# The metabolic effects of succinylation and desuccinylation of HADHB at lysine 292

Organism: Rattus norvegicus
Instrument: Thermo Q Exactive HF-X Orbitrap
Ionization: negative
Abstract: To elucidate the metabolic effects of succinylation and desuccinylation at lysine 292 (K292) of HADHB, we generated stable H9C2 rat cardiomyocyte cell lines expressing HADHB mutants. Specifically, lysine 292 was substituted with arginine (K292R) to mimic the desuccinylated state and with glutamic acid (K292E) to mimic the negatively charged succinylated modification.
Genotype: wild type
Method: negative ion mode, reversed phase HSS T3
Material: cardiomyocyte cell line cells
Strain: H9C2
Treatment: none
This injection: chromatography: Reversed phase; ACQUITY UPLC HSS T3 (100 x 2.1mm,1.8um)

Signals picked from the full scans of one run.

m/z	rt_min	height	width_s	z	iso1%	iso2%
365.2440	7.64	3.0e7	4	1	22	30
241.2163	7.66	4.5e7	5	1	14	1
389.2888	7.66	2.7e7	6	1	23	3
303.2316	7.69	1.5e7	5	-	-	-
165.0397	7.71	2.1e7	5	-	-	-
328.2312	7.71	1.4e7	21	1	14	4
305.2484	7.72	8.9e6	5	1	24	-
267.2327	7.73	1.8e7	5	1	12	-
415.3062	7.73	7.8e6	5	1	23	5
351.1845	7.77	3.0e7	4	1	30	12
106.0397	7.80	1.9e8	10	1	5	-
239.0591	7.80	2.6e7	5	1	17	10
223.0274	7.80	1.6e7	5	1	20	9
83.0241	7.80	1.0e7	8	-	-	-
313.0791	7.80	7.4e6	5	-	-	-
311.2940	7.81	2.4e7	6	1	25	3
305.2483	7.82	9.8e6	5	1	22	-
337.3114	7.86	1.2e7	5	1	23	-
89.0234	7.86	7.3e6	15	-	-	-
365.2441	7.90	1.2e7	4	1	20	33
585.5101	7.91	1.1e7	4	1	39	12
299.2578	7.91	1.0e7	5	1	18	-
145.0506	7.91	9.1e6	4	1	9	-
131.0351	7.91	7.7e6	4	-	-	-
255.2320	7.92	5.9e8	5	1	18	2
342.2462	7.92	2.9e7	11	1	21	-
511.4709	7.92	2.0e7	5	1	40	7
165.0397	7.96	1.4e7	6	-	-	-
239.0591	7.97	1.9e7	6	1	17	-
223.0275	7.97	1.3e7	6	1	16	12
537.4865	7.99	7.3e6	6	1	35	-
281.2486	8.00	3.9e8	5	1	20	2
563.5037	8.00	1.1e7	3	1	37	-
145.0507	8.05	1.8e7	8	1	8	-
130.0400	8.05	8.5e6	6	1	7	-
133.0508	8.05	8.3e6	4	-	-	-
157.0511	8.05	7.6e6	6	1	7	-
106.0397	8.06	2.6e8	8	1	6	-
107.0351	8.06	1.8e7	8	1	5	16
131.0351	8.06	1.3e7	8	-	-	-
83.0240	8.06	1.2e7	7	1	4	-
119.0339	8.06	7.7e6	3	-	-	-
417.3216	8.09	1.1e7	5	1	27	-
393.2771	8.09	9.3e6	5	1	23	35
307.2647	8.11	7.7e6	5	1	24	-
393.2769	8.27	2.0e7	5	1	25	31
269.2489	8.28	3.2e7	5	1	19	2
722.5132	8.28	9.1e6	18	-	-	-
131.0351	8.32	1.8e7	3	1	7	-
130.0400	8.32	7.7e6	3	-	-	-
145.0507	8.42	1.3e7	5	1	9	-
131.0351	8.42	1.3e7	5	-	-	-
83.0240	8.43	1.0e7	18	1	3	-
313.0790	8.46	1.5e7	4	-	-	-
165.0397	8.46	1.3e7	5	-	-	-
417.3215	8.52	1.8e7	5	1	24	5
393.2771	8.52	8.9e6	5	1	19	32
269.2489	8.54	3.9e7	5	1	19	2
295.2633	8.54	9.1e6	6	-	-	-
106.0397	8.59	2.1e8	17	1	6	-
107.0353	8.65	1.8e7	21	-	-	-
283.2645	8.67	6.0e8	8	1	20	2
567.5318	8.67	3.0e7	5	1	39	9
223.0277	8.72	8.1e6	7	-	-	-
106.0397	8.73	1.6e8	3	-	-	-
145.0510	8.73	1.4e7	4	-	-	-
131.0349	8.73	9.3e6	3	-	-	-
273.1273	8.74	1.5e8	4	-	-	-
883.5314	8.74	7.4e7	2	1	53	-
309.2782	8.74	5.9e7	4	1	19	-
365.2663	8.74	4.6e7	2	-	-	-
485.2813	8.74	3.7e7	10	1	30	-
509.2881	8.74	3.5e7	3	1	23	13
857.5195	8.74	3.1e7	3	-	-	-
748.5253	8.74	2.6e7	5	1	49	-
134.0463	8.74	2.3e7	2	-	-	-
722.5130	8.74	2.1e7	5	1	42	20
483.2737	8.74	1.7e7	4	-	-	-
773.5279	8.74	1.7e7	3	-	-	-
746.5077	8.74	1.6e7	5	1	70	-
750.5421	8.74	1.5e7	6	1	52	25
745.5002	8.74	1.3e7	3	-	-	-
772.5260	8.74	9.7e6	3	-	-	-
819.5132	8.74	9.7e6	3	1	54	-
771.5146	8.74	9.2e6	3	-	-	-
473.2808	8.74	8.2e6	8	1	27	-
141.0155	8.76	4.1e8	3	-	-	-
480.3103	8.76	2.8e7	5	-	-	-
156.9898	8.76	1.3e7	2	-	-	-
464.3133	8.76	1.3e7	4	-	-	-
314.9787	8.76	7.6e6	3	-	-	-
619.2850	8.76	7.5e6	3	1	30	-
232.9744	8.77	6.2e7	4	1	8	93
217.0022	8.77	3.5e7	4	1	6	-
524.2980	8.77	2.3e7	5	1	19	13
236.9696	8.77	2.2e7	4	1	10	16
235.9724	8.77	1.5e7	3	-	-	-
339.1981	8.77	8.6e6	4	1	24	-
231.9782	8.77	7.4e6	4	-	-	-
96.9685	8.78	2.0e7	4	-	-	-
128.0343	8.78	1.8e7	17	1	7	-
761.5789	8.78	1.7e7	7	1	48	29
325.1837	8.78	1.6e7	4	1	22	-
818.5950	8.78	1.5e7	7	1	35	19
208.9299	8.78	1.0e7	41	-	-	-
281.2486	8.78	9.3e6	14	1	22	-
790.5587	8.78	8.1e6	6	1	46	-
522.2854	8.79	1.1e7	8	1	29	-
112.0506	8.79	9.5e6	33	-	-	-
78.9580	8.82	9.5e6	4	-	-	-
88.0393	8.86	1.7e7	9	1	4	-
87.0078	8.88	8.1e6	11	-	-	-
158.9379	8.89	1.2e7	9	-	-	-
201.9561	8.91	1.2e7	8	1	12	-
116.9276	8.92	1.7e8	23	-	-	-
117.9275	8.92	2.1e7	23	1	6	-
114.9331	8.92	9.3e6	21	-	-	-
89.0234	8.99	3.6e7	15	-	-	-
88.0393	9.03	1.3e7	18	-	-	-
87.0078	9.17	1.1e7	23	-	-	-
83.0240	9.37	7.4e6	13	-	-	-
89.0234	9.41	5.5e7	29	-	-	-
87.0078	9.41	1.1e7	11	-	-	-
89.0234	9.54	5.8e7	12	-	-	-
88.0393	9.54	8.5e6	7	-	-	-
88.0393	9.62	7.8e6	7	-	-	-
87.0078	9.68	1.2e7	16	-	-	-
89.0234	9.73	5.8e7	3	-	-	-
87.0078	9.82	1.2e7	6	-	-	-
87.0078	9.87	1.2e7	5	-	-	-
88.0393	9.87	7.6e6	13	-	-	-
